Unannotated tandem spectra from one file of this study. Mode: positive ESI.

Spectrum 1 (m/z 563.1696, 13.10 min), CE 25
|mz|height|
|:-:|:-:|
|178.0316|100|
|179.0351|4|
|193.0790|2|
|207.0579|5|
|209.0738|6|
|296.0734|7|
|298.0892|10|
|327.1157|7|
|356.0948|8|
|387.1370|56|
|388.1400|7|
|472.1055|5|
|532.1271|15|
|533.1313|3|
|563.1692|79|

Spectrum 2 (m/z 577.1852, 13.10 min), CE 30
|mz|height|
|:-:|:-:|
|70.0650|60|
|72.0804|5|
|86.0963|10|
|110.0711|12|
|123.0436|2|
|127.0863|4|
|155.0813|5|
|178.0319|100|
|179.0354|2|
|213.0867|2|
|296.0742|4|
|298.0897|2|
|298.1514|2|
|350.1469|3|
|356.0958|3|
|401.1532|16|
|577.1859|6|

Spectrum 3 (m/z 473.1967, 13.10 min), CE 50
|mz|height|
|:-:|:-:|
|62.9813|2|
|107.0075|3|
|131.0073|3|
|151.0336|7|
|165.0492|2|
|193.0442|2|
|195.0599|8|
|209.0756|3|
|221.0755|2|
|239.0862|10|
|243.1198|4|
|265.1019|4|
|283.1124|5|
|287.1461|3|
|371.1650|4|
|405.2089|4|
|433.2041|5|
|473.1965|100|

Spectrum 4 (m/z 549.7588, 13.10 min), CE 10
|mz|height|
|:-:|:-:|
|120.0807|2|
|166.0862|4|
|276.1705|1|
|280.1293|1|
|409.1715|1|
|504.2820|2|
|549.7584|100|

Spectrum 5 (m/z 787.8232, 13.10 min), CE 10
|mz|height|
|:-:|:-:|
|104.1068|3|
|787.8227|100|

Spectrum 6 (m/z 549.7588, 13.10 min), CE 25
|mz|height|
|:-:|:-:|
|84.0811|7|
|86.0968|8|
|87.0556|8|
|102.0553|8|
|120.0810|100|
|121.0844|7|
|129.1025|17|
|166.0865|41|
|167.0899|3|
|187.0715|4|
|244.0930|4|
|263.1027|9|
|276.1708|7|
|280.1293|13|
|328.1297|3|
|385.2083|5|
|391.1977|4|
|504.2821|7|

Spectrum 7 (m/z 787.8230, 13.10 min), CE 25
|mz|height|
|:-:|:-:|
|104.1070|4|
|175.1189|15|
|184.0731|4|
|445.2514|9|
|472.2185|5|
|558.2433|6|
|572.1617|4|
|670.1621|7|
|685.7852|7|
|686.2854|4|
|694.7904|23|
|695.2918|14|
|769.8122|7|
|770.3118|6|
|778.8175|32|
|779.3184|23|
|779.8187|8|
|787.8226|100|

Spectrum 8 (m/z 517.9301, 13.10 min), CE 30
|mz|height|
|:-:|:-:|
|86.0967|100|
|88.0395|23|
|101.0711|11|
|104.1072|8|
|130.0501|14|
|131.1181|8|
|132.1021|12|
|173.1285|12|
|175.0715|42|
|203.0664|21|
|242.1501|13|
|243.1342|8|
|262.2530|16|
|270.1450|8|
|280.2635|10|
|298.1395|9|
|477.2157|10|
|500.4824|18|

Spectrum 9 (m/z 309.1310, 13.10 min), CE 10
|mz|height|
|:-:|:-:|
|80.9475|2|
|89.0594|2|
|133.0856|2|
|135.0025|4|
|163.0726|5|
|169.0469|3|
|203.9026|6|
|221.9133|3|
|226.9191|12|
|244.9301|28|
|262.9402|7|
|267.8986|2|
|267.9461|2|
|268.8632|2|
|285.8697|5|
|286.9190|16|
|286.9342|3|
|309.1307|100|

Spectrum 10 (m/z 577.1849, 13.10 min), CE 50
|mz|height|
|:-:|:-:|
|70.0650|70|
|72.0807|7|
|84.0440|3|
|86.0963|6|
|101.0708|4|
|109.0104|6|
|110.0711|24|
|123.0438|5|
|127.0864|3|
|150.0371|25|
|178.0320|100|
|179.0354|4|
|185.0922|3|
|191.0399|3|
|213.0870|5|
|227.1137|6|
|244.1404|3|
|296.0742|4|

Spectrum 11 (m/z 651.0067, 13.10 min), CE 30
|mz|height|
|:-:|:-:|
|70.0628|72|
|136.0736|47|
|165.0527|16|
|182.0792|81|
|193.0954|14|
|202.0802|11|
|239.1010|55|
|259.1019|20|
|296.1227|16|
|353.1442|8|
|402.2181|31|
|434.9035|11|
|440.1772|13|
|540.3020|8|
|554.2982|100|
|554.7994|53|
|555.3013|14|
|602.8243|14|

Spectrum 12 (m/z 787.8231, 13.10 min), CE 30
|mz|height|
|:-:|:-:|
|70.0654|29|
|112.0872|20|
|157.1085|17|
|175.1191|100|
|445.2518|48|
|472.2192|46|
|472.7204|16|
|556.2830|20|
|558.2427|23|
|572.1616|19|
|685.7862|24|
|686.2861|16|
|694.7906|48|
|695.2923|25|
|769.8122|21|
|778.8174|48|
|779.3185|35|
|787.8227|58|

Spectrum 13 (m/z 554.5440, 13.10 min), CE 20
|mz|height|
|:-:|:-:|
|74.0598|4|
|86.0962|6|
|90.0548|3|
|110.0712|9|
|120.0805|7|
|129.1021|8|
|266.1245|5|
|331.2339|1|
|390.2058|1|
|513.2750|1|
|513.6068|1|
|550.0417|4|
|550.2919|3|
|550.5397|5|
|550.7894|2|
|554.5439|100|

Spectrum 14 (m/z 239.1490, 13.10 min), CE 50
|mz|height|
|:-:|:-:|
|51.9401|8|
|55.0543|10|
|55.9345|18|
|56.9649|100|
|67.0543|11|
|81.0700|9|
|84.9597|32|
|86.0966|16|
|89.0598|61|
|90.9477|11|
|102.9704|9|
|108.9582|9|
|120.0807|12|
|124.9998|24|
|192.9791|9|
|198.0008|12|
|210.9215|9|
|217.0747|9|

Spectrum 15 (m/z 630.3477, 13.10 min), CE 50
|mz|height|
|:-:|:-:|
|70.0652|68|
|84.0445|17|
|84.0808|35|
|86.0965|36|
|101.0710|12|
|119.0492|7|
|120.0808|8|
|129.1023|100|
|136.0757|99|
|137.0790|7|
|168.0768|8|
|199.1079|10|
|226.1551|12|
|227.1028|13|
|249.1596|12|
|255.1449|13|
|264.2689|8|
|298.1401|7|

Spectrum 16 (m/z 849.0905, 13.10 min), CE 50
|mz|height|
|:-:|:-:|
|70.0653|51|
|84.0446|51|
|84.0810|44|
|86.0966|30|
|98.0601|10|
|101.0711|18|
|121.0285|30|
|126.0550|28|
|129.1024|96|
|136.0757|100|
|138.0551|35|
|144.0656|28|
|186.0761|11|
|186.0871|11|
|226.1550|14|
|227.1027|19|
|249.1599|21|
|255.1453|13|

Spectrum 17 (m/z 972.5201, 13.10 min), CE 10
|mz|height|
|:-:|:-:|
|104.1047|3|
|972.5222|100|

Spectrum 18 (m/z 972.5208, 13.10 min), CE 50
|mz|height|
|:-:|:-:|
|70.0652|100|
|72.0809|71|
|84.0445|17|
|101.0710|22|
|110.0713|9|
|117.1023|8|
|127.0866|9|
|129.1023|11|
|155.0815|22|
|157.0972|15|
|159.1128|9|
|167.0815|15|
|169.1336|22|
|173.1285|81|
|185.0921|15|
|201.1234|30|
|226.1186|9|
|254.1499|9|

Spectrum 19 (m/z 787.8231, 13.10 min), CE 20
|mz|height|
|:-:|:-:|
|104.1072|2|
|175.1191|2|
|184.0731|1|
|445.2517|1|
|558.2426|2|
|558.7441|1|
|572.1616|1|
|670.1623|3|
|671.1658|1|
|685.7846|1|
|694.7903|6|
|695.2922|4|
|695.7923|1|
|769.8105|1|
|778.8183|11|
|779.3189|7|
|779.8201|2|
|787.8228|100|

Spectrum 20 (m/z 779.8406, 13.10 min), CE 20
|mz|height|
|:-:|:-:|
|72.0808|1|
|104.1071|3|
|175.1189|2|
|211.0711|1|
|232.1286|1|
|445.2509|2|
|482.1488|1|
|574.2931|1|
|645.3312|1|
|654.1968|2|
|686.8085|6|
|687.3107|4|
|687.8081|1|
|761.2730|1|
|762.8139|1|
|770.8327|1|
|771.8246|1|
|779.8401|100|

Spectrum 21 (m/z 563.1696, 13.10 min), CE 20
|mz|height|
|:-:|:-:|
|104.1048|2|
|178.0304|17|
|209.0727|1|
|296.0731|1|
|298.0882|1|
|327.1147|3|
|356.0937|2|
|387.1363|26|
|388.1393|3|
|472.1037|1|
|532.1271|8|
|563.1691|100|

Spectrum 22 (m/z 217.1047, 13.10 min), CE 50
|mz|height|
|:-:|:-:|
|55.0539|6|
|55.9341|100|
|56.9645|22|
|60.0441|6|
|72.9369|18|
|74.9306|5|
|84.9594|10|
|90.9475|28|
|104.9869|15|
|108.9580|5|
|114.9713|52|
|118.9424|5|
|131.9740|6|
|132.9819|8|
|135.9452|6|
|136.9530|6|
|148.9768|6|
|194.9432|5|

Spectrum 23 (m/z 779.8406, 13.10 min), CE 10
|mz|height|
|:-:|:-:|
|104.1070|4|
|779.8399|100|

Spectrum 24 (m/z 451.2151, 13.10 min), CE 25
|mz|height|
|:-:|:-:|
|104.1065|3|
|393.1287|1|
|393.2096|1|
|451.2148|100|

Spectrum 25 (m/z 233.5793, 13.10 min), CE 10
|mz|height|
|:-:|:-:|
|104.1069|14|
|109.1011|8|
|184.0733|71|
|191.9410|5|
|191.9716|4|
|192.9399|12|
|192.9803|4|
|193.0050|3|
|209.9134|7|
|209.9515|14|
|210.0437|6|
|210.9506|100|
|210.9917|5|
|214.9177|21|
|215.1419|4|
|225.0757|15|
|227.0590|11|
|228.9610|34|

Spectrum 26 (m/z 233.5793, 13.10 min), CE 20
|mz|height|
|:-:|:-:|
|67.0542|4|
|84.9597|7|
|86.0965|18|
|104.1070|13|
|109.1012|8|
|120.0807|6|
|124.9998|4|
|168.9453|5|
|184.0733|100|
|192.9400|4|
|209.0485|6|
|209.9135|4|
|209.9515|5|
|210.9506|42|
|214.9174|6|
|216.1229|5|
|227.0590|65|
|228.9611|16|

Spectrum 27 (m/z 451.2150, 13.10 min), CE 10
|mz|height|
|:-:|:-:|
|451.2148|100|

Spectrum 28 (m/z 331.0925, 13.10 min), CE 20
|mz|height|
|:-:|:-:|
|270.0759|1|
|308.8998|1|
|331.0924|100|

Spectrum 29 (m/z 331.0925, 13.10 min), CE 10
|mz|height|
|:-:|:-:|
|308.8989|1|
|313.2737|1|
|331.0923|100|

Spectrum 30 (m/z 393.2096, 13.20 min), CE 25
|mz|height|
|:-:|:-:|
|80.9467|1|
|90.9754|1|
|135.0017|1|
|149.0223|1|
|175.0331|1|
|320.8296|1|
|322.2526|1|
|393.2094|100|

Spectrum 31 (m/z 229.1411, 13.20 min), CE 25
|mz|height|
|:-:|:-:|
|56.9645|5|
|84.9595|7|
|88.9524|6|
|114.9713|4|
|115.9640|9|
|119.9750|6|
|121.9726|8|
|133.9744|5|
|134.0123|4|
|163.9401|3|
|164.9156|4|
|166.0003|5|
|178.9340|3|
|181.9509|3|
|182.9263|4|
|206.9285|3|
|224.9395|3|
|229.1414|100|

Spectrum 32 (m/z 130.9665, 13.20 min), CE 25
|mz|height|
|:-:|:-:|
|56.9650|12|
|60.0446|11|
|71.9295|37|
|72.9373|15|
|74.9755|3|
|79.0180|3|
|87.0042|17|
|88.0045|100|
|88.0231|34|
|89.9400|42|
|90.9479|5|
|97.0097|78|
|107.9506|26|
|113.9639|6|
|115.9643|20|
|116.9721|6|
|125.9612|15|
|130.9666|11|

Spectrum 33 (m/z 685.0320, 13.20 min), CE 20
|mz|height|
|:-:|:-:|
|86.0952|1|
|129.1010|1|
|132.1010|1|
|173.0914|1|
|247.1279|2|
|584.6556|1|
|602.9907|1|
|603.3252|1|
|627.6712|1|
|641.3331|3|
|641.6683|3|
|642.0019|2|
|679.0282|5|
|679.3623|6|
|679.6972|3|
|680.0299|1|
|685.0318|100|

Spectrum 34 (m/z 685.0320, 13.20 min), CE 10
|mz|height|
|:-:|:-:|
|685.0318|96|
|685.3659|100|

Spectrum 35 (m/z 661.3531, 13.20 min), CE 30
|mz|height|
|:-:|:-:|
|70.0654|12|
|84.0811|13|
|86.0967|100|
|102.0553|18|
|110.0716|49|
|129.1025|50|
|132.1021|47|
|169.0974|11|
|201.1236|17|
|203.1028|33|
|223.1555|14|
|229.1185|9|
|231.0978|15|
|247.1290|47|
|251.1504|27|
|358.1614|8|
|368.1566|50|
|481.2401|12|

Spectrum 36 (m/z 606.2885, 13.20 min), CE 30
|mz|height|
|:-:|:-:|
|70.0646|13|
|72.0803|19|
|112.0864|11|
|152.0813|9|
|181.0967|21|
|199.1073|15|
|241.1292|40|
|281.1240|26|
|314.1455|26|
|342.1404|13|
|352.1975|49|
|369.2241|12|
|380.1925|14|
|415.2295|53|
|459.2192|14|
|562.2982|100|
|563.3013|14|
|606.2881|60|

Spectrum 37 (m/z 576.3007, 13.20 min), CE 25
|mz|height|
|:-:|:-:|
|70.0639|92|
|86.0953|18|
|155.0804|15|
|178.0312|16|
|314.1995|10|
|379.6767|12|
|401.1528|16|
|405.2348|16|
|415.1949|11|
|453.7601|10|
|459.7189|100|
|460.2204|46|
|460.7223|11|
|510.2304|19|
|536.7563|68|
|537.2577|38|
|537.7594|11|
|542.3042|13|

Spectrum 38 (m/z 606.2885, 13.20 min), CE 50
|mz|height|
|:-:|:-:|
|70.0647|100|
|72.0804|57|
|84.0440|15|
|102.0545|14|
|112.0865|22|
|120.0803|19|
|125.0705|11|
|129.1018|11|
|152.0814|74|
|153.0654|13|
|153.1018|15|
|154.0858|60|
|180.0764|22|
|181.0968|41|
|211.1074|28|
|213.1231|15|
|239.1023|10|
|253.1292|13|

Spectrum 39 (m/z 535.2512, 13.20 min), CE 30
|mz|height|
|:-:|:-:|
|70.0638|4|
|86.0587|4|
|131.0803|6|
|160.0746|2|
|167.0804|3|
|169.0960|3|
|186.1226|3|
|202.1176|36|
|204.0644|2|
|221.0911|15|
|289.1175|100|
|290.1211|8|
|299.1704|6|
|306.1440|14|
|397.2187|7|
|415.2295|14|
|517.2403|18|
|535.2514|13|

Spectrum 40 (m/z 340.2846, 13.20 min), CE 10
|mz|height|
|:-:|:-:|
|276.9543|1|
|294.9649|1|
|340.2845|100|

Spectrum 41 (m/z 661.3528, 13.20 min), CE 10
|mz|height|
|:-:|:-:|
|661.3531|100|
|661.6869|99|

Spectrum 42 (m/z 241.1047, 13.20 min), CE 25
|mz|height|
|:-:|:-:|
|56.9646|3|
|84.9596|4|
|89.0596|17|
|90.0630|9|
|115.9792|6|
|131.9741|14|
|133.9898|4|
|149.9848|8|
|156.9945|5|
|158.9278|3|
|159.9691|10|
|175.0051|7|
|176.9383|7|
|177.9796|14|
|198.0213|5|
|199.9966|9|
|218.0074|5|
|241.1048|100|

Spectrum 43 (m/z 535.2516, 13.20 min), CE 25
|mz|height|
|:-:|:-:|
|131.0802|3|
|167.0801|3|
|202.1175|38|
|221.0910|14|
|289.1174|100|
|290.1211|7|
|299.1705|8|
|306.1440|33|
|334.1390|3|
|397.2189|5|
|405.1764|5|
|415.2296|19|
|517.2402|39|
|518.2438|6|
|535.2510|78|

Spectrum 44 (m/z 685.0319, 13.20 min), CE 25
|mz|height|
|:-:|:-:|
|86.0961|24|
|102.0547|6|
|129.1019|15|
|132.1016|14|
|145.0968|6|
|173.0917|6|
|247.1286|20|
|439.1934|5|
|584.6562|5|
|602.9915|7|
|603.3259|7|
|641.3337|21|
|641.6680|21|
|642.0023|12|
|679.0282|14|
|679.3628|15|
|679.6971|9|
|685.0319|100|

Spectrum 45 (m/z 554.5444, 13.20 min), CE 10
|mz|height|
|:-:|:-:|
|554.5439|91|
|554.7945|100|

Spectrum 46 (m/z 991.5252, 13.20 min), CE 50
|mz|height|
|:-:|:-:|
|70.0656|19|
|83.0609|6|
|84.0812|27|
|86.0969|24|
|110.0717|100|
|129.1026|37|
|141.1026|13|
|156.0772|5|
|169.0976|20|
|178.1343|5|
|223.1557|10|
|240.1346|6|
|249.0986|6|
|251.1506|8|
|267.1092|5|
|284.1607|5|
|306.1201|5|
|368.1567|10|

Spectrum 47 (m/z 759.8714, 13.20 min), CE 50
|mz|height|
|:-:|:-:|
|56.0499|22|
|70.0656|62|
|74.0241|40|
|75.0267|18|
|84.0448|100|
|84.0812|57|
|86.0968|61|
|101.0713|60|
|102.0553|49|
|129.1026|53|
|166.0536|59|
|183.1495|28|
|195.0767|27|
|197.1287|30|
|213.0873|99|
|215.1394|33|
|241.0822|18|
|277.0856|19|

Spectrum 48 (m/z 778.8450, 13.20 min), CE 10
|mz|height|
|:-:|:-:|
|148.3670|1|
|778.8444|100|

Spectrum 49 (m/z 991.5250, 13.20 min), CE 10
|mz|height|
|:-:|:-:|
|657.3461|1|
|991.5244|100|

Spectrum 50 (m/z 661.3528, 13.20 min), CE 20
|mz|height|
|:-:|:-:|
|86.0967|2|
|129.1025|2|
|132.1022|2|
|203.1028|2|
|231.0977|3|
|247.1290|4|
|368.1567|3|
|579.3134|2|
|584.6559|8|
|584.9903|7|
|585.3245|4|
|617.6548|5|
|617.9887|4|
|618.3227|2|
|655.3491|2|
|655.6842|3|
|656.0177|1|
|661.3530|100|

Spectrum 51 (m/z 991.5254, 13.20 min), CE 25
|mz|height|
|:-:|:-:|
|110.0717|28|
|251.1506|19|
|282.1816|9|
|368.1566|100|
|369.1597|12|
|408.1879|9|
|411.2238|12|
|453.2457|13|
|481.2406|50|
|482.2448|9|
|526.2509|12|
|568.2725|19|
|651.3100|9|
|657.3451|60|
|658.3485|16|
|669.3203|8|
|785.4404|8|
|991.5249|34|

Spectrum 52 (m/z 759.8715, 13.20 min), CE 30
|mz|height|
|:-:|:-:|
|74.0241|11|
|84.0448|11|
|101.0713|25|
|102.0553|18|
|166.0536|100|
|184.0736|9|
|187.0716|12|
|197.1287|9|
|213.0873|22|
|215.1393|30|
|225.1237|9|
|258.1088|11|
|259.0752|17|
|277.0856|61|
|295.0961|31|
|353.1822|14|
|481.1602|10|
|691.2967|17|

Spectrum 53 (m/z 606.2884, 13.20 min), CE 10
|mz|height|
|:-:|:-:|
|605.5486|1|
|605.6060|1|
|606.2878|100|

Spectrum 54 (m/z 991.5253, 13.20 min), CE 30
|mz|height|
|:-:|:-:|
|110.0717|60|
|129.1026|13|
|138.0666|8|
|169.0975|18|
|223.1556|17|
|251.1506|27|
|282.1815|13|
|350.1462|12|
|368.1566|100|
|369.1601|14|
|408.1879|8|
|411.2238|12|
|453.2457|10|
|481.2406|25|
|526.2508|10|
|568.2725|9|
|651.3094|6|
|657.3448|19|

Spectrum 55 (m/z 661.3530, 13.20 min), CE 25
|mz|height|
|:-:|:-:|
|86.0968|40|
|110.0716|15|
|129.1025|25|
|132.1022|26|
|203.1029|22|
|231.0978|20|
|247.1291|37|
|368.1566|29|
|481.2402|10|
|540.9582|8|
|584.6562|36|
|584.9904|32|
|585.3246|14|
|617.6546|26|
|617.9888|21|
|618.3229|11|
|655.3493|9|
|661.3529|100|

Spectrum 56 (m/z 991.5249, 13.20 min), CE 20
|mz|height|
|:-:|:-:|
|368.1565|18|
|481.2404|17|
|568.2729|6|
|657.3451|34|
|658.3479|9|
|669.3198|3|
|764.3927|3|
|782.4032|3|
|785.4394|5|
|803.9439|6|
|804.4448|4|
|868.4635|5|
|868.9659|3|
|876.4798|4|
|876.9818|4|
|925.9768|5|
|926.4783|4|
|991.5244|100|

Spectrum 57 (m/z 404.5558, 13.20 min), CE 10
|mz|height|
|:-:|:-:|
|86.0964|17|
|201.1469|8|
|245.1647|15|
|280.1816|11|
|288.2029|47|
|327.1555|14|
|339.6713|19|
|340.1719|6|
|348.6767|19|
|349.1777|8|
|353.6689|46|
|354.1705|17|
|362.6740|23|
|363.1759|8|
|397.1847|7|
|398.8866|100|
|399.2211|29|
|401.2867|29|

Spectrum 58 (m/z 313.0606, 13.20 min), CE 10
|mz|height|
|:-:|:-:|
|91.0542|12|
|149.0230|6|
|217.9870|5|
|230.8900|17|
|235.9975|5|
|242.0235|6|
|248.9005|100|
|266.9111|49|
|271.9165|16|
|272.0327|10|
|272.8768|5|
|273.0419|28|
|285.9914|6|
|289.9268|8|
|290.0445|100|
|290.8870|5|
|291.0526|27|
|313.0607|14|

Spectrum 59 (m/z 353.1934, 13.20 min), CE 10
|mz|height|
|:-:|:-:|
|288.9279|1|
|330.1332|2|
|353.1931|100|

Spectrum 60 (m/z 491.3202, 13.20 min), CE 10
|mz|height|
|:-:|:-:|
|491.3199|100|

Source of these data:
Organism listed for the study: Homo sapiens
Study: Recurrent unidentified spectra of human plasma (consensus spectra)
